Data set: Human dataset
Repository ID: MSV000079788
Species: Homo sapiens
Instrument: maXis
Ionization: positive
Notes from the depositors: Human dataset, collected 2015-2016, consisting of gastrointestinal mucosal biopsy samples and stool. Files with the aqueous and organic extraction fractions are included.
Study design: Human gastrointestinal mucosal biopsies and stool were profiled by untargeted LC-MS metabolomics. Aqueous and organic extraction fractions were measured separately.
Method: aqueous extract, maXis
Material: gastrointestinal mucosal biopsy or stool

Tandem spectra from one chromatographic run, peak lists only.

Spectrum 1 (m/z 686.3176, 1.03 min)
147.1126; 9 / 155.0826; 18 / 185.0908; 11 / 188.9700; 10
212.1540; 10 / 226.1536; 10 / 226.7479; 10 / 244.1656; 50
261.1317; 16 / 301.1874; 25 / 395.0637; 9 / 396.6945; 11
398.2401; 100 / 399.2393; 38 / 400.2361; 12 / 484.2119; 10
539.9818; 11 / 540.0214; 10 / 622.0263; 40 / 623.0374; 31
624.0059; 10 / 686.3217; 37

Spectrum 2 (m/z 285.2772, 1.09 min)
109.0537; 8 / 110.0351; 12 / 111.0749; 9 / 112.0418; 10
117.9744; 8 / 135.0329; 25 / 135.1130; 8 / 140.0816; 9
140.9912; 8 / 151.1226; 8 / 152.0570; 100 / 153.0377; 18
153.0578; 20 / 170.0545; 10 / 173.0980; 8 / 179.0883; 8
184.0917; 14 / 208.8744; 9 / 217.9161; 10 / 227.1403; 9
256.0016; 8 / 265.8941; 8

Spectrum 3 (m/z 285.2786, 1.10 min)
81.9806; 16 / 88.0108; 13 / 112.0540; 12 / 115.9773; 11
121.1127; 11 / 123.0609; 11 / 135.0304; 48 / 146.9296; 19
152.0567; 100 / 167.1636; 10 / 170.9101; 13 / 171.1500; 17
172.9308; 10 / 181.1049; 13 / 183.9111; 13 / 184.9963; 11
188.9193; 10 / 198.0082; 12 / 209.8783; 11 / 227.0263; 11
244.1395; 10 / 252.9987; 10

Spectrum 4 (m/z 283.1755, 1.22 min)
99.0956; 9 / 104.1183; 9 / 106.0318; 9 / 110.0440; 11
110.0669; 9 / 112.0444; 9 / 112.0928; 9 / 128.0587; 9
135.0307; 30 / 137.0561; 9 / 143.0806; 10 / 152.0572; 100
156.9942; 10 / 157.8938; 10 / 178.9444; 10 / 188.9187; 11
192.9031; 9 / 194.9210; 11 / 200.9192; 9 / 203.0634; 9
208.0563; 9 / 281.2061; 9

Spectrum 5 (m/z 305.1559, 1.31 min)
98.9730; 12 / 110.9781; 13 / 112.0991; 13 / 114.0925; 12
120.0758; 12 / 124.9889; 12 / 132.0392; 12 / 141.0927; 12
142.0375; 16 / 144.0118; 11 / 145.0992; 23 / 153.0640; 12
162.0205; 24 / 166.0577; 14 / 173.1398; 12 / 202.9785; 14
212.1361; 13 / 221.0464; 15 / 225.8718; 12 / 237.0267; 12
255.0356; 12 / 305.1536; 100

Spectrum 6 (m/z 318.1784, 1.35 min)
102.0545; 14 / 110.0713; 100 / 120.0823; 16 / 129.1019; 30
130.0863; 24 / 135.0904; 24 / 158.0895; 13 / 164.1167; 19
166.0629; 61 / 167.0820; 14 / 178.1339; 22 / 199.1045; 15
209.1365; 29 / 220.1085; 46 / 223.1547; 14 / 237.1359; 39
238.1417; 11 / 241.1183; 18 / 251.1520; 40 / 258.1440; 11
264.1298; 13 / 316.1778; 14

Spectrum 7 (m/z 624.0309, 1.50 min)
475.9913; 4 / 477.9900; 6 / 540.0057; 15 / 558.0145; 5
622.0292; 100

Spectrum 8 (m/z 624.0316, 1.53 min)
475.9940; 4 / 477.9894; 6 / 540.0057; 14 / 558.0151; 6
622.0286; 100

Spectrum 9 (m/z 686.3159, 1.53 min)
114.0012; 11 / 130.0916; 13 / 136.0655; 19 / 147.0620; 11
147.1116; 12 / 152.0671; 17 / 155.0836; 17 / 174.0581; 25
244.1656; 72 / 256.1286; 11 / 270.1487; 17 / 273.1119; 11
283.1776; 17 / 301.1861; 37 / 398.2383; 92 / 399.2448; 24
540.0050; 11 / 555.2726; 11 / 622.0245; 36 / 623.0305; 12
677.8505; 11 / 686.3156; 100

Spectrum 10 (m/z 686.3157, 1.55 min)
112.0486; 10 / 129.1025; 18 / 137.0654; 11 / 152.0528; 27
155.0829; 35 / 185.0930; 10 / 227.1521; 10 / 244.1667; 43
245.1664; 13 / 301.1893; 52 / 358.1402; 10 / 380.2396; 14
381.2299; 11 / 398.2383; 100 / 399.2437; 48 / 409.7381; 12
477.9791; 14 / 540.0079; 12 / 622.0101; 14 / 622.1190; 11
623.0236; 16 / 686.3165; 64

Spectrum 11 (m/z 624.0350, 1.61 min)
477.9889; 5 / 540.0053; 14 / 558.0145; 5 / 622.0280; 100

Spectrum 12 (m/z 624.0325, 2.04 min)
393.9688; 4 / 477.9873; 7 / 540.0056; 16 / 558.0182; 5
622.0288; 100
